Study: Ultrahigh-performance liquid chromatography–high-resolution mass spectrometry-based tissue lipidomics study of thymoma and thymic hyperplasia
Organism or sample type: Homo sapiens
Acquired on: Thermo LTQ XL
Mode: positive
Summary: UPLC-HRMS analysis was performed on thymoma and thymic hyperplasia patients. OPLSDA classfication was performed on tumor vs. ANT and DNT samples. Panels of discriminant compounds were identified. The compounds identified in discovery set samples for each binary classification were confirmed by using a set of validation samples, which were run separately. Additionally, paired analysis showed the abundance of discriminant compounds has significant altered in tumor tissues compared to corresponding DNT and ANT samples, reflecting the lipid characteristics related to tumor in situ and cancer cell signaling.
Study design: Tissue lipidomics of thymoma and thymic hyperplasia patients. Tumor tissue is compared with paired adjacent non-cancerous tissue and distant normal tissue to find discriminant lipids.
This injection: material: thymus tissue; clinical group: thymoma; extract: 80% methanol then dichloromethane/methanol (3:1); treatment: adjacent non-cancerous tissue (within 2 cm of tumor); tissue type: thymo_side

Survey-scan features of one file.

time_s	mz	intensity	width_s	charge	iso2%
378	782.290	9.3e3	5	2	-
378	783.749	9.1e3	6	-	-
379	790.536	5.7e4	12	-	-
379	195.645	2.4e4	13	-	-
379	784.600	2.1e4	12	-	-
379	733.581	1.4e4	10	-	-
379	782.324	1.2e4	5	-	-
379	1166.911	1.1e4	11	-	-
379	792.542	9.5e3	12	-	-
379	782.809	8.4e3	7	-	-
379	733.519	8.2e3	6	-	-
379	782.887	7.4e3	6	-	-
380	808.611	1.9e4	5	-	-
380	410.762	1.6e4	5	-	-
380	732.506	1.1e4	10	-	-
380	195.896	1.1e4	13	-	-
380	898.536	1.1e4	12	1	-
380	786.543	9.3e3	9	-	-
380	782.872	8.6e3	5	-	-
380	783.720	8.3e3	7	-	-
380	783.437	7.6e3	10	3	-
380	195.771	7.1e3	5	-	-
381	786.579	2.1e4	12	-	-
381	785.596	1.8e4	7	-	-
381	783.651	1.6e4	10	-	-
381	703.497	1.3e4	17	-	-
381	866.519	1.1e4	7	1	-
381	801.540	9.3e3	7	2	-
382	820.522	2.2e4	12	1	-
382	784.550	1.4e4	10	-	-
382	762.045	1.1e4	11	-	-
382	1165.907	1.1e4	10	-	-
382	782.817	8.5e3	8	-	-
382	820.537	8.4e3	9	-	-
383	703.552	5.8e4	17	-	-
383	791.539	2.5e4	15	-	-
383	808.557	2.3e4	12	1	-
383	199.981	1.7e4	14	-	-
383	273.494	1.0e4	27	-	-
383	782.396	9.9e3	12	3	-
383	782.844	8.7e3	7	-	-
383	782.361	8.5e3	6	-	-
383	744.517	8.0e3	11	-	-
383	780.559	7.7e3	4	-	-
384	384.360	1.5e4	30	-	-
384	831.566	1.4e4	8	-	-
384	928.589	1.4e4	7	1	-
384	830.565	1.3e4	15	-	-
384	227.164	9.7e3	13	-	-
385	782.648	2.5e4	12	-	-
385	661.527	1.8e4	6	-	-
385	703.504	1.4e4	11	-	-
385	428.337	8.9e3	19	-	-
385	431.411	8.1e3	19	-	-
385	199.985	7.8e3	9	-	-
385	251.144	7.8e3	27	-	-
385	580.493	7.9e3	14	-	-
387	703.660	1.1e4	9	-	-
387	789.667	1.0e4	23	1	-
387	808.654	8.1e3	13	-	-
388	509.503	2.8e4	9	1	-
388	703.645	2.0e4	14	1	-
388	703.530	1.8e4	12	1	-
388	732.590	1.3e4	5	-	-
388	703.670	1.2e4	14	-	-
388	783.623	1.1e4	3	-	-
388	151.035	8.9e3	21	-	-
388	384.363	8.3e3	7	-	-
388	708.511	7.2e3	18	-	-
389	703.609	5.1e4	7	1	13
389	782.539	3.2e4	6	1	-
389	704.611	2.3e4	7	-	-
389	703.509	1.6e4	7	-	-
389	774.528	1.3e4	7	-	-
389	728.559	1.1e4	9	-	-
389	703.708	1.1e4	4	-	-
389	704.640	9.3e3	13	-	-
390	116.143	2.7e4	25	-	-
390	707.556	1.0e4	8	-	-
390	808.633	9.4e3	16	-	-
390	675.676	7.4e3	10	-	-
391	606.509	9.1e3	21	-	-
391	754.575	7.5e3	8	-	-
392	198.115	2.4e4	4	-	-
394	784.600	2.0e4	4	-	-
394	816.587	1.5e4	10	-	-
394	942.524	1.0e4	17	-	-
394	780.633	9.4e3	8	-	-
394	775.541	9.2e3	10	-	-
394	199.985	7.4e3	4	-	-
395	758.401	4.3e4	5	3	-
395	1141.906	2.3e4	15	-	-
395	759.400	2.0e4	12	-	-
395	759.752	1.8e4	10	-	-
395	759.819	1.6e4	6	2	-
395	758.950	1.3e4	4	-	-
395	122.125	1.2e4	7	-	-
395	827.545	1.1e4	10	-	-
395	1157.829	1.1e4	6	-	-
395	764.537	9.1e3	6	-	-
395	794.553	8.9e3	8	-	-
395	743.061	7.8e3	5	2	-
395	761.114	7.4e3	4	-	-
396	168.462	5.6e4	4	-	-
396	758.411	4.6e4	9	3	-
396	198.111	4.0e4	5	-	-
396	758.428	4.0e4	14	3	-
396	758.223	2.4e4	8	-	-
396	762.594	2.2e4	12	-	-
396	273.494	1.8e4	46	-	-
396	1198.327	1.8e4	12	-	-
396	758.234	1.6e4	18	-	-
396	1159.338	1.5e4	4	-	-
396	758.957	1.3e4	10	-	-
396	759.138	1.3e4	4	-	-
396	758.999	1.3e4	11	3	-
396	758.117	1.2e4	6	-	-
396	758.106	1.1e4	12	-	-
396	760.096	1.0e4	5	-	-
396	813.546	9.0e3	4	-	-
396	758.448	4.3e4	14	3	-
396	189.770	3.6e4	12	-	-
396	759.153	2.0e4	5	-	-
396	758.902	1.7e4	4	2	-
396	757.984	1.7e4	8	3	-
396	757.997	1.6e4	10	3	-
396	758.986	1.4e4	8	-	-
396	760.178	1.3e4	6	-	-
396	762.007	1.1e4	11	-	-
396	758.012	1.0e4	8	-	-
396	758.068	1.0e4	10	-	-
396	710.513	8.4e3	8	-	-
397	777.540	4.6e4	8	1	-
397	842.519	3.6e4	12	-	-
397	874.535	3.5e4	14	1	-
397	758.807	2.5e4	12	2	-
397	758.933	2.2e4	10	3	-
397	758.913	2.0e4	11	2	-
397	758.855	1.9e4	14	2	-
397	846.540	1.7e4	13	1	-
397	760.042	1.6e4	7	-	-
397	758.044	1.5e4	12	3	-
397	758.127	1.5e4	8	-	-
397	759.049	1.5e4	11	3	-
397	759.111	1.4e4	13	3	-
397	759.177	1.4e4	4	-	-
397	758.034	1.4e4	6	3	-
397	760.112	1.3e4	9	3	-
397	1173.333	1.3e4	6	-	-
397	764.675	1.3e4	13	-	-
397	758.149	1.3e4	13	-	-
397	399.263	1.2e4	9	-	-
397	758.183	1.2e4	16	-	-
398	796.523	7.6e4	15	1	-
398	189.645	7.2e4	14	2	-
398	168.574	6.0e4	6	-	-
398	283.742	6.0e4	17	-	-
398	198.109	4.8e4	7	-	-
398	769.557	4.3e4	12	2	-
398	189.896	3.1e4	16	-	-
398	758.265	3.0e4	8	2	-
398	758.290	2.7e4	10	2	-
398	758.873	2.6e4	13	2	-
398	429.539	2.1e4	7	-	-
398	758.978	2.1e4	6	3	-
398	793.549	2.1e4	8	-	-
398	758.216	2.1e4	9	1	-
398	758.862	2.0e4	8	2	-
398	1156.321	2.0e4	10	2	-
398	758.250	1.9e4	13	2	-
398	758.964	1.8e4	11	3	-
398	758.194	1.8e4	7	-	-
398	758.159	1.7e4	12	-	-
398	966.459	1.5e4	7	-	-
398	820.582	1.5e4	12	-	-
398	752.542	1.4e4	11	-	-
398	759.290	1.4e4	12	2	-
398	618.535	1.3e4	6	-	-
398	168.684	1.2e4	5	-	-
398	198.191	1.1e4	8	-	-
398	758.060	1.1e4	5	-	-
398	241.617	1.1e4	7	-	-
398	315.581	9.2e3	7	-	-
398	283.839	8.5e3	16	-	-
399	759.454	3.8e4	9	1	-
399	199.978	3.2e4	12	-	-
399	758.829	2.7e4	10	1	-
399	757.572	2.2e4	12	2	-
399	758.890	2.2e4	5	2	-
399	761.002	2.1e4	14	-	-
399	758.943	1.9e4	9	2	-
399	759.060	1.8e4	7	3	-
399	759.849	1.7e4	10	1	-
399	759.876	1.7e4	11	-	-
399	758.172	1.6e4	12	-	-
399	759.013	1.6e4	10	3	-
399	758.092	1.6e4	9	-	-
399	826.542	1.3e4	13	-	-
399	759.247	1.3e4	12	-	-
399	760.922	1.2e4	10	-	-
399	1197.323	1.1e4	11	2	-
399	757.665	1.0e4	7	-	-
399	766.167	9.6e3	12	-	-
400	758.432	5.3e4	6	1	20
400	700.572	5.2e4	11	1	-
400	742.576	3.2e4	21	1	-
400	1148.835	2.2e4	12	-	-
400	799.906	2.1e4	16	-	-
400	758.276	2.0e4	12	-	-
400	759.030	1.7e4	7	3	-
400	757.970	1.6e4	8	3	-
400	1172.832	1.4e4	12	-	-
400	1148.344	1.3e4	6	2	-
400	758.141	1.3e4	12	-	-
400	759.978	1.3e4	11	2	-
400	1161.348	1.3e4	7	-	-
400	759.808	1.3e4	13	-	-
400	1149.337	1.2e4	9	-	-
400	198.030	1.1e4	8	-	-
400	104.070	8.7e3	5	-	-
400	320.975	7.3e3	10	-	-
401	758.480	7.8e4	10	1	18
401	758.799	3.3e4	13	2	-
401	778.042	3.2e4	12	-	-
401	758.749	3.0e4	14	1	-
401	782.543	2.0e4	20	-	-
401	429.549	1.9e4	13	-	-
401	843.523	1.7e4	14	-	-
401	966.479	1.7e4	14	-	-
401	759.094	1.5e4	13	3	-
401	759.992	1.5e4	6	-	-
401	751.090	9.6e3	12	-	-
401	792.430	9.5e3	4	-	-
401	315.587	9.4e3	12	-	-
401	743.052	8.7e3	11	-	-
401	190.910	8.1e3	17	-	-
401	283.645	7.7e3	17	-	-
402	784.547	4.0e4	17	-	-
402	760.624	1.8e4	15	1	-
402	759.234	1.3e4	13	-	-
402	760.080	1.2e4	12	-	-
402	205.075	1.0e4	17	-	-
402	782.511	1.0e4	12	-	-
402	230.175	9.2e3	17	-	-
402	782.618	9.1e3	13	-	-
402	1185.842	8.1e3	9	-	-
403	785.564	3.4e4	15	-	-
403	717.591	2.0e4	10	1	-
403	199.974	1.1e4	12	-	-
404	690.506	3.2e4	10	1	-
404	787.609	1.6e4	5	-	-
404	422.302	1.4e4	4	-	-
404	838.565	1.1e4	6	-	-
404	760.650	1.1e4	25	-	-
404	192.856	1.1e4	13	-	-
404	196.399	9.4e3	8	-	-
404	192.978	8.2e3	6	-	-
404	198.115	3.9e4	3	-	-
404	398.761	2.1e4	15	-	-
404	758.314	2.1e4	18	-	-
404	758.835	1.9e4	5	-	-
404	196.149	1.6e4	14	-	-
404	759.367	1.5e4	15	-	-
404	198.033	9.2e3	24	-	-
404	759.021	8.3e3	7	-	-
405	783.067	1.2e4	11	-	-
405	805.550	1.0e4	6	-	-
406	784.609	5.8e4	14	1	-
406	784.559	5.5e4	16	-	-
406	758.411	2.4e4	7	-	-
406	784.510	1.8e4	13	-	-
406	727.573	1.6e4	14	-	-
406	784.666	1.5e4	10	-	-
406	1142.910	1.5e4	19	-	-
406	855.577	1.4e4	14	-	-
406	822.538	1.3e4	9	1	-
407	198.112	3.1e4	18	-	-
407	784.537	2.9e4	8	1	-
407	759.667	1.8e4	4	-	-
407	784.683	1.4e4	12	1	-
407	784.487	1.4e4	13	-	-
407	914.528	9.2e3	10	-	-
408	785.550	2.1e4	13	-	-
409	854.574	2.6e4	12	-	-
409	766.556	2.3e4	8	-	-
409	429.543	1.3e4	15	-	-
410	809.609	1.3e4	5	-	-
410	783.596	1.2e4	8	-	-
411	966.466	9.3e3	9	-	-
411	109.076	8.4e3	22	-	-
411	816.587	7.5e3	18	-	-
412	705.569	2.8e4	8	1	-
412	705.619	2.5e4	7	-	-
412	705.559	2.0e4	11	-	-
412	760.552	2.0e4	20	-	-
412	104.070	1.3e4	9	-	-
412	705.541	1.2e4	5	-	-
412	759.674	1.0e4	6	-	-
412	904.526	1.0e4	5	-	-
412	876.559	8.2e3	12	-	-
413	818.604	3.7e4	12	-	-
413	198.114	2.7e4	3	-	-
413	627.534	2.5e4	12	1	-
413	384.356	1.7e4	13	-	-
413	932.620	1.0e4	12	1	-
413	820.606	7.2e3	11	-	-
413	660.555	1.3e4	6	-	-
413	758.351	1.2e4	18	-	-
413	930.605	1.1e4	15	-	-
413	653.453	9.6e3	8	-	-
413	761.512	8.3e3	12	-	-
414	957.525	1.5e4	9	1	-
414	925.508	1.2e4	12	-	-
414	807.636	7.5e3	8	-	-
415	524.503	3.0e4	8	1	-
415	909.544	2.4e4	11	1	-
415	819.607	2.4e4	9	-	-
415	759.498	1.5e4	15	-	-
415	356.316	1.1e4	6	-	-
415	904.679	1.0e4	10	-	-
415	925.522	8.7e3	8	-	-
415	618.539	7.3e3	9	-	-
416	887.563	3.2e4	10	1	25
416	744.554	1.8e4	13	1	-
416	758.874	1.2e4	10	2	-
416	152.070	1.1e4	5	-	-
416	931.609	7.8e3	7	-	-
416	770.061	7.2e3	16	-	-
417	759.651	2.2e4	9	-	-
417	750.550	1.3e4	11	1	-
417	904.509	8.7e3	9	-	-
417	226.151	8.2e3	15	-	-
417	318.300	8.0e3	7	-	-
417	151.061	7.9e3	22	-	-
418	758.448	1.5e4	9	2	-
419	759.515	2.8e4	10	-	-
419	759.639	2.2e4	17	1	-
419	760.615	1.2e4	7	-	-
419	758.802	1.2e4	19	-	-
419	759.789	9.7e3	8	-	-
419	759.778	7.5e3	6	-	-
419	758.970	7.5e3	7	-	-
419	904.535	7.3e3	5	-	-
420	808.561	9.0e3	9	-	-
420	759.409	7.4e3	9	-	-
421	758.695	2.4e4	6	-	-
421	758.846	1.3e4	10	2	-
421	758.742	1.3e4	16	-	-
421	706.612	1.2e4	5	-	-
421	758.812	1.1e4	10	-	-
421	627.498	1.0e4	11	-	-
421	860.614	9.7e3	15	-	-
421	758.276	9.0e3	24	-	-
422	758.515	5.3e4	12	-	-
423	759.537	3.5e4	12	-	-
423	758.494	3.0e4	15	1	-
423	198.116	2.9e4	5	-	-
423	810.582	2.5e4	9	-	-
423	199.980	2.1e4	5	-	-
423	110.060	8.9e3	14	-	-
423	905.620	1.7e4	3	-	-
423	429.536	1.4e4	15	-	-
423	799.909	9.8e3	4	-	-
423	618.530	9.8e3	14	-	-
423	759.738	7.8e3	17	-	-
424	759.629	2.5e4	11	-	-
424	784.644	2.4e4	13	1	-
424	784.536	2.3e4	16	-	-
424	792.551	2.0e4	11	1	-
424	785.526	1.1e4	13	-	-
424	738.504	1.1e4	12	-	-
424	966.450	1.1e4	14	-	-
424	758.876	8.3e3	9	-	-
424	784.711	7.8e3	11	-	-
424	770.569	7.6e3	19	-	-
425	785.562	3.0e4	14	-	-
425	767.554	1.6e4	5	-	-
425	760.510	1.6e4	13	-	-
425	716.501	1.5e4	7	-	-
425	784.507	1.5e4	8	-	-
425	786.613	1.3e4	15	-	-
425	575.471	1.2e4	7	-	-
425	861.618	7.4e3	15	-	-
426	758.538	7.9e4	14	-	-
426	199.982	2.0e4	7	-	-
426	686.513	9.4e3	9	-	-
428	784.618	6.1e4	16	1	13
428	125.986	2.6e4	61	-	-
428	785.551	2.5e4	9	-	-
428	758.673	1.9e4	6	-	-
428	784.493	1.5e4	15	-	-
428	788.595	1.4e4	14	-	-
428	384.335	1.4e4	17	-	-
428	338.330	1.3e4	17	-	-
428	784.692	1.2e4	20	-	-
428	788.558	1.1e4	16	-	-
428	784.681	1.1e4	16	-	-
428	784.463	1.0e4	6	-	-
428	575.482	9.6e3	15	-	-
428	784.431	8.2e3	8	-	-
